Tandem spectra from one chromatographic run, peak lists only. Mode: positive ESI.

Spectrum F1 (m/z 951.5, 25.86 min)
831.5 11
832.5 7
839.4 5
891.5 100
892.4 62
933.3 3
934.4 3
951.4 67

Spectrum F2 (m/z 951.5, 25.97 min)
831.4 9
832.6 5
839.4 5
891.4 100
892.5 54
933.3 4
951.4 75

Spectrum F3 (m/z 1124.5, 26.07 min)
779.2 7
879.4 4
981.2 4
992.4 10
1025.3 4
1052.3 3
1062.4 6
1080.3 100
1096.4 9
1106.4 18
1124.4 24

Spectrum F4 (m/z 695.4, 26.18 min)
465.2 4
479.3 3
483.2 49
527.2 4
539.3 36
567.2 9
587.3 8
605.3 51
617.3 4
621.3 9
623.3 100
633.3 7
635.3 46
639.5 6
641.3 9
659.2 10
677.2 35
695.3 21

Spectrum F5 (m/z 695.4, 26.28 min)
483.2 45
521.2 3
539.2 36
563.2 3
567.3 9
587.2 20
605.3 54
621.3 9
623.3 100
633.4 14
635.3 51
639.4 6
641.3 5
659.2 16
677.3 44
695.2 19

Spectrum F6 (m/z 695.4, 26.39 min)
465.3 4
483.3 41
521.2 8
527.2 5
539.2 35
567.3 11
587.3 14
605.3 50
621.3 8
623.2 100
624.4 5
633.4 7
635.3 45
639.2 4
641.1 7
659.3 14
677.3 39
695.3 27

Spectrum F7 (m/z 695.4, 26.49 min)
483.2 45
521.3 6
527.2 5
539.3 40
563.3 5
567.2 14
587.2 16
605.2 53
617.4 5
621.2 8
623.2 100
633.4 6
635.3 55
639.3 5
641.3 3
659.3 10
677.3 48
695.3 23

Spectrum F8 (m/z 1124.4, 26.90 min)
779.2 7
879.3 4
981.3 6
992.3 6
1062.4 8
1080.3 100
1096.3 8
1106.3 14
1124.4 32

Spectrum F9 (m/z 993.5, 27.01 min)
873.5 12
881.3 4
933.4 100
993.4 76

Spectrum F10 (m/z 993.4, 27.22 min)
873.4 11
933.4 100
993.4 72

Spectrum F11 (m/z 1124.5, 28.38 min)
779.2 8
879.3 3
881.3 4
981.3 4
992.4 11
1025.4 4
1052.5 3
1062.4 8
1080.4 100
1096.3 7
1106.4 18
1124.6 79

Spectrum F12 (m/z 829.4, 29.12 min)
519.3 12
520.3 1
551.2 7
651.3 1
717.4 1
731.4 5
829.4 100

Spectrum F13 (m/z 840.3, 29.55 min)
552.1 7
712.1 7
744.0 7
758.3 3
775.6 5
776.3 17
778.9 6
790.2 8
808.2 100
840.4 84

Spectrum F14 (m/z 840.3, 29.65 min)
365.9 3
425.5 6
456.1 2
497.1 2
520.2 6
552.1 10
617.3 2
624.3 5
649.4 4
669.7 3
744.3 2
776.3 28
790.3 7
793.3 4
794.3 3
808.2 55
822.2 11
840.4 100

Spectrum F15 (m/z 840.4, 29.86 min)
340.8 1
456.2 1
498.2 2
520.0 2
533.9 2
552.2 9
560.0 4
585.2 2
591.9 3
616.9 2
722.6 3
743.4 3
758.0 3
776.2 10
790.0 5
808.2 44
840.4 100

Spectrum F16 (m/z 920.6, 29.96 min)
919.9 17
920.7 100

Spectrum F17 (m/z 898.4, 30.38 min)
435.7 8
610.2 13
610.9 3
618.1 5
707.1 3
802.2 3
816.2 8
834.3 12
848.3 7
865.6 9
866.3 100
880.2 4

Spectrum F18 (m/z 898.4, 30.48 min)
332.7 3
482.1 5
513.9 8
578.4 8
610.1 21
649.8 5
770.3 8
802.2 14
816.2 4
834.2 32
839.2 6
848.1 4
865.4 8
866.3 100
898.2 4

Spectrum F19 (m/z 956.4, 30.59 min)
506.0 6
507.2 6
538.2 12
539.3 14
569.8 7
571.5 10
667.0 16
668.2 10
699.0 13
762.2 7
828.3 9
860.4 9
874.3 7
892.3 18
905.1 6
906.4 9
923.2 18
924.3 100

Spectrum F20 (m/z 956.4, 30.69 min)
290.8 3
334.0 5
428.9 6
508.3 4
539.0 5
540.2 9
570.3 8
572.2 4
668.4 6
765.0 5
795.5 15
828.5 5
860.3 12
874.4 5
891.2 5
892.3 17
922.6 4
924.3 100

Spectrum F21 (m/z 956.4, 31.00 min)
484.0 39
508.0 19
539.9 18
586.2 13
612.4 33
700.3 25
796.0 12
860.2 23
892.3 78
924.4 100
925.1 4
954.5 15
956.2 12

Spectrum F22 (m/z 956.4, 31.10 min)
466.0 7
475.8 11
564.1 5
572.2 5
636.1 3
810.2 12
860.2 6
874.0 7
874.9 3
892.0 27
924.4 100
939.4 7
956.6 24

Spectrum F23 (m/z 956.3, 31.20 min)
540.3 4
579.9 4
636.8 3
668.1 4
699.8 4
764.1 3
860.3 11
892.3 10
906.0 8
924.3 100
954.5 3
956.5 15

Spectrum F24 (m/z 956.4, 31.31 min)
540.0 6
572.0 5
668.1 7
765.1 4
796.4 7
860.2 13
874.4 5
892.2 23
905.9 5
923.5 7
924.3 100
938.5 5

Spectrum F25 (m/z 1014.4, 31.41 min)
837.5 36
984.1 17
1014.4 100

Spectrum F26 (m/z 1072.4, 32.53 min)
721.0 6
788.1 12
856.6 4
1024.2 7
1040.3 14
1072.4 100

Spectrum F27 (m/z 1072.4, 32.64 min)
1022.4 21
1040.3 12
1054.6 21
1072.4 100

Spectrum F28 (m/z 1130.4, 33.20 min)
822.0 6
846.4 3
1096.0 4
1098.4 27
1100.4 15
1130.6 100

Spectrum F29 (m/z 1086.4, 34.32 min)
940.4 6
1054.0 15
1055.5 2
1056.6 8
1068.2 7
1086.6 100

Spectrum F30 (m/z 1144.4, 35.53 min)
899.1 5
1100.7 16
1126.3 10
1144.5 100

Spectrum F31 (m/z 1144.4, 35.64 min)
846.7 10
955.4 5
1100.2 15
1107.2 9
1144.6 100

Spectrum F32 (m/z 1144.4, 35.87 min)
927.8 2
939.4 8
1022.2 2
1072.2 5
1098.2 1
1100.2 3
1112.4 33
1116.1 8
1144.7 100

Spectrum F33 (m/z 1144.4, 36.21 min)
843.6 12
846.3 10
1024.3 7
1048.4 20
1080.6 11
1100.1 9
1112.3 35
1114.5 15
1126.3 13
1144.6 100

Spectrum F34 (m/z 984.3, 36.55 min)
706.1 17
728.1 7
922.6 10
924.6 5
954.5 5
984.4 100

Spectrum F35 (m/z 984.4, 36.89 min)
617.1 2
698.4 12
825.1 10
952.5 3
954.0 16
966.2 4
984.6 100

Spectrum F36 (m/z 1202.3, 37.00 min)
565.7 4
1040.7 6
1117.4 5
1143.1 7
1156.5 9
1170.6 7
1184.5 15
1202.5 100

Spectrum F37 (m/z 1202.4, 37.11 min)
862.9 18
932.4 4
1156.3 15
1172.2 5
1202.5 100

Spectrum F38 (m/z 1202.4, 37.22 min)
418.1 5
864.4 7
1152.4 8
1170.5 40
1172.8 2
1202.6 100

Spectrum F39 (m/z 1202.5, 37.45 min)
553.0 6
642.6 4
899.3 3
904.6 6
915.3 5
958.6 5
983.3 3
1138.0 3
1170.2 12
1172.8 18
1184.5 17
1202.4 100

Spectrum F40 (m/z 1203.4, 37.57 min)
724.1 5
861.4 23
872.4 3
873.5 12
947.3 4
1059.8 7
1065.5 7
1156.7 2
1167.4 25
1169.0 7
1171.6 11
1185.4 7
1203.1 72
1203.7 100

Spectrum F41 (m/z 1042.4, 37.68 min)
739.2 3
764.1 5
787.0 2
820.1 4
828.1 2
883.4 11
1010.4 20
1011.4 6
1012.7 2
1042.4 100

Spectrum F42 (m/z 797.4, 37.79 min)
497.3 1
519.3 25
520.2 2
797.4 100

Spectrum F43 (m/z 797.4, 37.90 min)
519.2 23
520.2 2
797.4 100

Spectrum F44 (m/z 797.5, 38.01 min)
519.2 24
520.2 1
797.4 100

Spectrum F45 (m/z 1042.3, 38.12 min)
982.9 12
1010.4 7
1024.2 14
1042.5 100

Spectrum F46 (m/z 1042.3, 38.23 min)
764.9 10
964.3 1
982.4 1
1010.4 17
1011.4 4
1012.3 5
1042.5 100

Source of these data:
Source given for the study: six distinct collections of cyanobacteria
MS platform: LCQ Classic
Preparation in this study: Cyanobacterial extracts fractionated into nine fractions by polarity; LC-MS/MS on an LCQ Classic.
This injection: fraction: H
Dataset: Molecular networking as a dereplication strategy-Figure 3
